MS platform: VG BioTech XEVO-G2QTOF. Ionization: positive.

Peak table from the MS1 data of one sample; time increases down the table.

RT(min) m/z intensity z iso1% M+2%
6.84 110.020 3.5e2 - - -
6.84 607.156 1.9e2 - - -
6.84 355.113 1.3e2 - - -
6.85 130.964 2.3e2 - - -
6.85 449.110 3.8e2 - - -
6.85 520.215 1.8e2 - - -
6.85 509.173 4.1e2 1 52 -
6.85 184.990 2.4e2 - - -
6.85 113.018 1.4e2 - - -
6.85 565.235 1.3e2 - - -
6.86 163.038 3.8e2 - - -
6.86 586.233 1.9e2 - - -
6.86 435.323 1.3e2 - - -
6.86 565.208 4.4e2 - - -
6.86 140.995 1.2e2 - - -
6.87 182.960 1.9e2 - - -
6.87 211.165 1.8e2 - - -
6.87 623.198 1.2e2 - - -
6.87 211.171 2.4e2 - - -
6.87 163.035 2.7e2 - - -
6.87 449.119 2.5e2 - - -
6.87 94.045 2.0e2 - - -
6.88 112.518 1.3e2 - - -
6.88 565.223 1.2e2 - - -
6.88 186.958 2.1e2 - - -
6.88 223.983 1.2e2 - - -
6.89 228.197 2.8e2 - - -
6.89 509.191 2.4e2 - - -
6.89 579.186 1.5e2 - - -
6.89 527.186 1.4e2 - - -
6.89 171.144 2.1e2 - - -
6.89 130.968 1.3e2 - - -
6.90 504.286 1.3e2 - - -
6.90 151.036 1.2e2 - - -
6.90 153.126 1.9e2 - - -
6.90 148.060 1.3e2 - - -
6.90 169.976 1.9e2 - - -
6.90 355.107 1.4e2 - - -
6.91 441.303 1.8e2 - - -
6.91 128.950 1.6e2 - - -
6.91 181.121 2.5e2 - - -
6.91 630.267 2.2e2 - - -
6.91 91.506 1.5e2 - - -
6.91 147.117 1.4e2 - - -
6.92 251.139 2.2e2 - - -
6.92 139.988 2.6e2 - - -
6.93 535.222 2.9e2 - - -
6.94 534.226 2.6e2 - - -
6.94 293.209 1.5e2 - - -
6.94 140.994 1.3e2 - - -
6.96 90.507 2.9e2 - - -
6.96 188.957 2.3e2 - - -
6.96 449.098 2.3e2 - - -
6.96 113.017 2.1e2 - - -
6.96 186.981 1.7e2 - - -
6.97 353.085 1.2e2 - - -
6.97 158.001 1.6e2 - - -
6.97 534.219 1.5e2 - - -
6.97 183.136 1.4e2 - - -
6.97 148.059 1.8e2 - - -
6.98 131.533 1.4e2 - - -
6.98 190.958 1.4e2 - - -
6.98 110.020 2.4e2 - - -
6.99 111.523 1.9e2 - - -
6.99 355.102 1.7e2 - - -
6.99 211.172 1.4e2 - - -
6.99 147.117 1.2e2 - - -
7.00 449.107 3.2e2 - - -
7.00 295.226 2.1e2 - - -
7.00 223.061 1.9e2 - - -
7.00 184.984 3.6e2 - - -
7.00 130.965 2.3e2 - - -
7.01 648.205 1.9e2 - - -
7.01 149.931 1.7e2 - - -
7.01 163.042 1.8e2 - - -
7.01 158.004 1.4e2 - - -
7.02 147.932 2.2e2 - - -
7.03 102.034 2.6e2 - - -
7.03 186.955 2.4e2 - - -
7.03 223.065 2.1e2 - - -
7.03 130.049 1.9e2 - - -
7.03 141.982 1.4e2 - - -
7.03 224.164 1.2e2 - - -
7.04 355.110 1.3e2 - - -
7.04 211.171 1.2e2 - - -
7.04 355.101 1.7e2 - - -
7.04 558.253 1.3e2 - - -
7.05 293.213 1.7e2 - - -
7.05 186.982 1.3e2 - - -
7.05 579.186 1.6e2 - - -
7.05 183.134 1.6e2 - - -
7.05 153.128 1.4e2 - - -
7.06 559.248 1.2e2 - - -
7.06 142.123 2.2e2 - - -
7.06 112.519 2.0e2 - - -
7.06 94.047 1.2e2 - - -
7.06 140.995 1.2e2 - - -
7.07 527.198 1.8e2 - - -
7.07 188.956 1.6e2 - - -
7.07 423.287 1.4e2 - - -
7.07 81.519 1.2e2 - - -
7.07 539.260 1.5e2 - - -
7.07 148.058 1.4e2 - - -
7.07 185.153 2.5e2 - - -
7.07 169.976 2.2e2 - - -
7.08 111.517 1.6e2 - - -
7.08 183.137 1.5e2 - - -
7.08 163.038 3.8e2 - - -
7.08 295.228 2.6e2 - - -
7.09 214.088 2.8e2 - - -
7.09 91.502 1.3e2 - - -
7.10 184.985 3.6e2 - - -
7.10 130.963 2.4e2 - - -
7.10 186.956 2.2e2 - - -
7.10 182.986 1.6e2 - - -
7.10 156.991 1.2e2 - - -
7.11 151.035 1.4e2 - - -
7.11 199.171 1.7e2 - - -
7.11 90.502 1.4e2 - - -
7.11 295.223 1.2e2 - - -
7.14 110.020 4.0e2 - - -
7.14 102.033 2.4e2 - - -
7.14 94.043 1.2e2 - - -
7.14 171.147 1.2e2 - - -
7.15 130.051 2.2e2 - - -
7.15 199.172 1.5e2 - - -
7.15 147.076 1.2e2 - - -
7.15 149.932 2.0e2 - - -
7.15 184.991 1.9e2 - - -
7.15 128.949 1.4e2 - - -
7.16 163.041 2.6e2 - - -
7.16 185.156 1.7e2 - - -
7.16 89.505 1.2e2 - - -
7.16 355.103 2.6e2 - - -
7.16 190.956 2.1e2 - - -
7.16 142.122 1.8e2 - - -
7.16 148.056 1.4e2 - - -
7.16 227.162 1.4e2 - - -
7.16 182.959 1.9e2 - - -
7.16 537.220 1.3e2 - - -
7.16 148.061 1.2e2 - - -
7.17 158.004 1.4e2 - - -
7.18 253.215 2.0e2 - - -
7.18 147.932 1.9e2 - - -
7.18 167.143 1.4e2 - - -
7.18 139.985 1.7e2 - - -
7.18 293.209 1.2e2 - - -
7.19 188.955 1.8e2 - - -
7.19 147.116 1.4e2 - - -
7.19 267.195 1.4e2 - - -
7.19 130.967 1.2e2 - - -
7.20 130.049 1.8e2 - - -
7.20 295.228 1.7e2 - - -
7.20 211.167 1.8e2 - - -
7.20 186.980 1.3e2 - - -
7.20 528.189 1.2e2 - - -
7.21 130.965 2.2e2 - - -
7.21 113.017 2.0e2 - - -
7.21 112.516 1.8e2 - - -
7.21 199.172 1.7e2 - - -
7.21 190.952 1.4e2 - - -
7.22 163.039 4.6e2 - - -
7.22 449.109 3.6e2 - - -
7.22 449.101 1.9e2 - - -
7.22 537.227 1.2e2 - - -
7.23 467.245 1.4e2 - - -
7.23 182.984 1.2e2 - - -
7.23 190.957 2.8e2 - - -
7.23 199.167 2.3e2 - - -
7.23 171.141 1.6e2 - - -
7.23 147.928 1.5e2 - - -
7.23 223.992 1.2e2 - - -
7.23 147.932 2.3e2 - - -
7.23 130.049 1.7e2 - - -
7.23 91.504 1.7e2 - - -
7.23 251.194 1.6e2 - - -
7.23 188.960 1.3e2 - - -
7.24 223.987 1.8e2 - - -
7.24 110.522 1.2e2 - - -
7.25 186.983 1.8e2 - - -
7.25 113.018 1.6e2 - - -
7.25 142.120 1.2e2 - - -
7.25 184.984 4.0e2 - - -
7.25 156.988 1.5e2 - - -
7.25 167.142 1.4e2 - - -
7.25 154.986 1.2e2 - - -
7.25 149.928 1.3e2 - - -
7.26 199.169 1.2e2 - - -
7.26 251.201 2.8e2 - - -
7.27 148.062 1.4e2 - - -
7.27 149.934 1.3e2 - - -
7.27 295.229 1.5e2 - - -
7.27 142.123 1.2e2 - - -
7.27 110.022 4.5e2 - - -
7.27 130.969 1.7e2 - - -
7.27 171.146 1.5e2 - - -
7.27 158.000 1.4e2 - - -
7.28 204.138 2.5e2 - - -
7.28 199.163 1.6e2 - - -
7.28 253.220 1.5e2 - - -
